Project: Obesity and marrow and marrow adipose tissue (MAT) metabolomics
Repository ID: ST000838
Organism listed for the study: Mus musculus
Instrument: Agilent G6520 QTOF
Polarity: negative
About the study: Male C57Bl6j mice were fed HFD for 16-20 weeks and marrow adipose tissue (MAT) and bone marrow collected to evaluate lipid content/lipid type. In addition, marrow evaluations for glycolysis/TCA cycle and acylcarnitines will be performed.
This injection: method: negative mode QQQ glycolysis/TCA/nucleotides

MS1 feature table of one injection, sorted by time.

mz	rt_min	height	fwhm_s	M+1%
422.773	4.40	3.2e3	12	-
176.988	4.40	3.0e3	14	-
538.688	4.40	3.0e3	48	-
352.864	4.40	2.9e3	7	-
344.850	4.40	2.9e3	11	-
644.656	4.40	2.9e3	33	-
568.733	4.40	2.8e3	5	-
584.702	4.40	2.8e3	17	-
402.810	4.40	2.8e3	10	-
510.772	4.40	2.6e3	9	-
626.691	4.40	2.3e3	4	-
284.053	4.40	2.3e3	13	-
450.813	4.40	2.2e3	18	-
356.802	4.40	2.1e3	18	-
674.697	4.40	2.0e3	5	-
165.046	4.40	1.8e3	9	-
570.731	4.40	1.7e3	7	-
392.855	4.40	1.6e3	5	-
666.356	4.40	1.6e3	17	-
204.972	4.42	4.4e3	12	-
172.017	4.42	3.9e3	10	-
528.733	4.42	3.7e3	10	-
240.883	4.42	3.6e3	13	-
328.903	4.42	3.2e3	11	-
298.842	4.42	3.1e3	13	-
468.782	4.42	2.5e3	9	-
404.807	4.42	2.5e3	10	-
740.663	4.42	2.2e3	7	-
692.659	4.42	2.1e3	8	-
88.041	4.42	2.1e3	13	-
183.964	4.42	1.9e3	25	-
354.804	4.42	1.8e3	8	-
642.664	4.42	1.8e3	9	-
704.613	4.42	1.8e3	17	-
434.867	4.42	1.8e3	4	-
638.660	4.42	1.7e3	6	-
734.657	4.42	1.6e3	7	-
286.974	4.44	6.0e3	15	-
344.933	4.44	4.7e3	14	-
352.947	4.44	3.2e3	12	-
270.946	4.44	3.2e3	6	-
634.696	4.44	2.8e3	7	-
526.742	4.44	2.6e3	11	-
588.688	4.44	2.4e3	10	-
574.749	4.44	2.3e3	7	-
386.862	4.44	2.3e3	12	-
198.973	4.44	2.3e3	6	-
684.665	4.44	2.2e3	9	-
460.762	4.44	2.2e3	84	-
616.734	4.44	2.1e3	11	-
858.581	4.44	2.1e3	11	-
614.739	4.44	2.1e3	8	-
516.790	4.44	2.0e3	6	-
798.622	4.44	2.0e3	7	-
686.651	4.44	1.9e3	9	-
632.709	4.44	1.9e3	8	-
322.888	4.44	1.9e3	11	-
392.938	4.44	1.9e3	4	-
522.724	4.44	1.8e3	9	-
682.691	4.44	1.8e3	5	-
628.694	4.44	1.8e3	9	-
702.608	4.44	1.7e3	8	-
748.621	4.44	1.7e3	5	-
262.931	4.45	4.4e3	16	-
410.905	4.45	3.7e3	12	-
434.950	4.45	3.0e3	14	-
224.935	4.45	2.6e3	32	-
516.954	4.45	2.4e3	12	-
99.007	4.45	2.2e3	18	-
368.894	4.45	2.1e3	7	-
752.609	4.45	2.1e3	10	-
508.772	4.45	2.0e3	16	-
556.772	4.45	1.9e3	8	-
810.580	4.45	1.8e3	9	-
346.928	4.45	1.8e3	12	-
388.858	4.45	1.8e3	8	-
164.979	4.45	1.8e3	12	-
470.857	4.45	1.8e3	12	-
264.929	4.45	1.7e3	8	-
478.735	4.45	1.7e3	19	-
516.864	4.45	1.6e3	6	-
276.013	4.45	1.6e3	14	-
848.601	4.45	1.6e3	6	-
640.657	4.45	1.6e3	5	-
146.000	4.47	6.4e3	23	-
426.935	4.47	4.3e3	14	-
320.888	4.47	2.4e3	13	-
450.894	4.47	2.2e3	6	-
404.888	4.47	2.0e3	13	-
694.656	4.47	1.8e3	7	-
426.853	4.47	1.8e3	8	-
368.975	4.49	5.3e3	16	-
362.900	4.49	4.2e3	42	-
280.897	4.49	4.1e3	46	-
508.936	4.49	3.7e3	20	-
306.938	4.49	3.3e3	20	-
282.894	4.49	3.0e3	49	-
388.942	4.49	2.9e3	23	-
492.908	4.49	2.7e3	15	-
468.864	4.49	2.2e3	13	-
702.622	4.49	1.8e3	10	-
552.860	4.49	1.8e3	4	-
662.752	4.49	1.7e3	7	-
868.544	4.49	1.7e3	7	-
492.991	4.50	5.5e3	19	-
364.897	4.50	2.8e3	45	-
730.676	4.50	1.7e3	10	-
206.011	4.50	1.6e3	14	-
427.020	4.52	6.1e3	21	-
450.979	4.52	4.3e3	11	-
550.949	4.52	3.9e3	26	-
532.980	4.52	3.7e3	12	-
574.993	4.52	3.1e3	19	-
574.910	4.52	2.7e3	18	-
402.889	4.52	2.4e3	24	-
550.866	4.52	2.4e3	10	-
632.867	4.52	1.9e3	12	-
656.911	4.52	1.7e3	10	-
358.012	4.52	1.6e3	14	-
526.819	4.52	1.6e3	12	-
238.968	4.52	1.6e3	20	-
468.947	4.54	5.7e3	25	-
200.056	4.54	4.7e3	22	-
444.902	4.54	3.3e3	41	-
590.937	4.54	2.5e3	31	-
566.902	4.54	2.1e3	8	-
404.971	4.54	2.1e3	12	-
314.901	4.54	1.7e3	8	-
460.846	4.54	1.7e3	14	-
263.014	4.55	5.7e3	26	-
402.975	4.55	4.4e3	40	-
509.019	4.55	3.1e3	26	-
484.977	4.55	2.9e3	27	-
484.894	4.55	2.8e3	16	-
322.968	4.55	2.8e3	41	-
233.003	4.55	2.4e3	25	-
598.954	4.55	2.0e3	15	-
614.884	4.55	1.6e3	14	-
590.853	4.55	1.6e3	5	-
363.984	4.55	1.6e3	8	-
176.012	4.57	4.1e3	37	-
440.998	4.57	3.2e3	25	-
551.029	4.57	2.9e3	28	-
528.900	4.57	2.3e3	28	-
470.943	4.57	2.3e3	20	-
602.791	4.57	2.1e3	6	-
656.995	4.57	1.9e3	5	-
274.929	4.57	1.8e3	6	-
216.068	4.57	1.7e3	8	-
584.863	4.57	1.7e3	17	-
469.029	4.59	4.8e3	27	-
526.906	4.59	3.1e3	35	-
486.890	4.59	2.4e3	5	-
338.856	4.59	2.2e3	72	-
632.952	4.59	2.1e3	13	-
496.978	4.59	1.9e3	19	-
608.811	4.59	1.7e3	9	-
357.017	4.60	4.5e3	28	-
230.065	4.60	3.6e3	18	-
358.997	4.60	3.4e3	22	-
498.947	4.60	3.2e3	6	-
446.899	4.60	2.3e3	43	-
556.994	4.60	2.0e3	22	-
236.023	4.60	1.8e3	17	-
526.987	4.62	3.1e3	27	-
446.978	4.62	2.8e3	4	-
439.019	4.62	2.6e3	27	-
605.005	4.62	2.0e3	13	-
552.942	4.62	1.8e3	7	-
604.785	4.62	1.8e3	19	-
476.912	4.62	1.6e3	9	-
111.007	4.64	4.0e3	44	-
310.917	4.64	3.7e3	50	-
198.976	4.64	2.8e3	54	-
460.931	4.64	2.0e3	37	-
528.974	4.64	1.8e3	15	-
534.794	4.64	1.7e3	18	-
798.625	4.64	1.7e3	6	-
168.967	4.65	5.1e3	61	-
416.959	4.65	4.0e3	30	-
364.976	4.65	3.9e3	41	-
147.991	4.65	3.8e3	62	-
334.959	4.65	3.6e3	40	-
498.960	4.65	3.4e3	16	-
190.995	4.65	2.9e3	37	-
166.950	4.65	2.2e3	46	-
586.855	4.65	2.1e3	25	-
312.907	4.65	1.9e3	31	-
447.043	4.65	1.8e3	15	-
394.911	4.65	1.8e3	10	-
87.010	4.65	1.8e3	21	-
544.828	4.65	1.8e3	8	-
389.010	4.65	1.8e3	15	-
143.026	4.65	1.7e3	18	-
534.952	4.65	1.7e3	8	-
608.985	4.65	1.7e3	9	-
534.872	4.65	1.6e3	19	-
161.045	4.67	2.1e3	24	-
608.907	4.67	1.9e3	18	-
620.763	4.67	1.7e3	17	-
